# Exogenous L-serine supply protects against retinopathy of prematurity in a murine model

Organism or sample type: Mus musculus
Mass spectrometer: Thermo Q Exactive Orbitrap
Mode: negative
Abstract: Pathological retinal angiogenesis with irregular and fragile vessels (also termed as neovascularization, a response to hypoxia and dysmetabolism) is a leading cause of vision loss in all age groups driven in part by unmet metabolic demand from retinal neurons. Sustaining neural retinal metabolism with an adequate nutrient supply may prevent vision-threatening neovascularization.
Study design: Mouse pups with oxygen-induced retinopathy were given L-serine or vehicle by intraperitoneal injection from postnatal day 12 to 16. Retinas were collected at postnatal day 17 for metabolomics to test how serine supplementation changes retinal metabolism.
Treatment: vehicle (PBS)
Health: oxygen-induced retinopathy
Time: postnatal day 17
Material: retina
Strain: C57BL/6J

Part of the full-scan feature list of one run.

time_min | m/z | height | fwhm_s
8.75 | 107.043 | 9.0e4 | 21
8.75 | 222.043 | 2.6e4 | 13
8.75 | 168.017 | 2.1e4 | 11
8.75 | 157.011 | 1.4e4 | 9
8.79 | 149.044 | 6.6e4 | 11
8.79 | 112.987 | 2.3e4 | 9
8.81 | 195.809 | 2.2e4 | 18
8.81 | 199.804 | 1.6e4 | 18
8.84 | 111.007 | 8.4e4 | 25
8.84 | 93.045 | 6.4e4 | 9
8.84 | 173.828 | 3.9e4 | 19
8.84 | 189.039 | 1.9e4 | 9
8.84 | 83.013 | 1.4e4 | 27
8.84 | 319.006 | 1.3e4 | 22
8.86 | 208.984 | 6.6e4 | 20
8.86 | 226.011 | 5.8e4 | 19
8.86 | 103.002 | 5.5e4 | 12
8.86 | 252.977 | 4.9e4 | 18
8.86 | 155.045 | 3.4e4 | 19
8.86 | 197.806 | 2.9e4 | 19
8.86 | 112.987 | 2.2e4 | 8
8.86 | 210.982 | 2.1e4 | 19
8.86 | 228.008 | 1.9e4 | 20
8.86 | 152.882 | 1.3e4 | 12
8.86 | 295.024 | 1.3e4 | 16
8.86 | 251.980 | 1.2e4 | 18
8.86 | 279.038 | 1.2e4 | 18
8.88 | 132.029 | 5.1e4 | 11
8.88 | 175.061 | 3.4e4 | 29
8.88 | 138.859 | 3.1e4 | 19
8.88 | 293.027 | 3.0e4 | 18
8.88 | 264.054 | 2.1e4 | 8
8.88 | 160.840 | 1.7e4 | 16
8.88 | 162.838 | 1.6e4 | 19
8.88 | 280.937 | 1.5e4 | 15
8.88 | 376.117 | 1.4e4 | 9
8.90 | 119.034 | 2.9e4 | 8
8.90 | 185.011 | 2.3e4 | 7
8.90 | 194.995 | 1.8e4 | 9
8.90 | 130.956 | 1.7e4 | 13
8.90 | 290.087 | 1.3e4 | 10
8.90 | 150.885 | 1.3e4 | 14
8.93 | 286.911 | 9.2e4 | 19
8.93 | 239.002 | 7.0e4 | 8
8.93 | 209.933 | 6.5e4 | 16
8.93 | 75.007 | 6.5e4 | 9
8.93 | 258.920 | 6.4e4 | 9
8.93 | 330.918 | 6.0e4 | 9
8.93 | 312.907 | 5.0e4 | 9
8.93 | 144.868 | 4.7e4 | 9
8.93 | 173.003 | 2.7e4 | 11
8.93 | 276.977 | 2.7e4 | 7
8.93 | 300.967 | 2.1e4 | 7
8.93 | 117.018 | 2.0e4 | 20
8.93 | 336.897 | 1.8e4 | 42
8.93 | 257.923 | 1.8e4 | 8
8.93 | 238.006 | 1.7e4 | 8
8.93 | 148.862 | 1.6e4 | 8
8.93 | 212.927 | 1.5e4 | 16
8.93 | 311.911 | 1.4e4 | 11
8.93 | 244.022 | 1.3e4 | 16
8.93 | 108.901 | 1.3e4 | 11
8.93 | 287.910 | 1.2e4 | 21
8.93 | 316.980 | 1.2e4 | 11
8.93 | 175.000 | 1.2e4 | 10
8.95 | 98.966 | 8.7e4 | 12
8.95 | 307.066 | 5.9e4 | 9
8.95 | 220.970 | 5.6e4 | 12
8.95 | 241.029 | 5.1e4 | 13
8.95 | 146.865 | 4.8e4 | 9
8.95 | 288.908 | 4.7e4 | 18
8.95 | 276.930 | 2.9e4 | 9
8.95 | 215.031 | 2.7e4 | 11
8.95 | 222.967 | 2.7e4 | 11
8.95 | 245.042 | 2.2e4 | 10
8.95 | 233.923 | 2.0e4 | 12
8.95 | 243.026 | 1.9e4 | 16
8.95 | 329.921 | 1.2e4 | 8
8.97 | 95.060 | 5.0e4 | 7
8.97 | 256.058 | 4.7e4 | 11
8.97 | 136.890 | 4.4e4 | 14
8.97 | 258.055 | 1.7e4 | 7
8.97 | 135.893 | 1.5e4 | 12
8.97 | 248.059 | 1.3e4 | 7
8.99 | 84.950 | 4.9e4 | 7
8.99 | 340.042 | 3.1e4 | 5
8.99 | 162.039 | 2.2e4 | 8
8.99 | 112.987 | 2.2e4 | 16
8.99 | 98.948 | 1.7e4 | 8
9.02 | 189.999 | 1.6e4 | 8
9.02 | 221.059 | 1.5e4 | 11
9.06 | 134.865 | 7.4e4 | 21
9.08 | 125.898 | 1.1e5 | 21
9.08 | 282.172 | 3.4e4 | 16
9.08 | 204.032 | 1.9e4 | 17
9.08 | 338.041 | 1.8e4 | 20
9.08 | 870.247 | 1.3e4 | 13
9.08 | 223.027 | 1.2e4 | 11
9.11 | 150.993 | 4.4e4 | 9
9.11 | 116.024 | 2.6e4 | 9
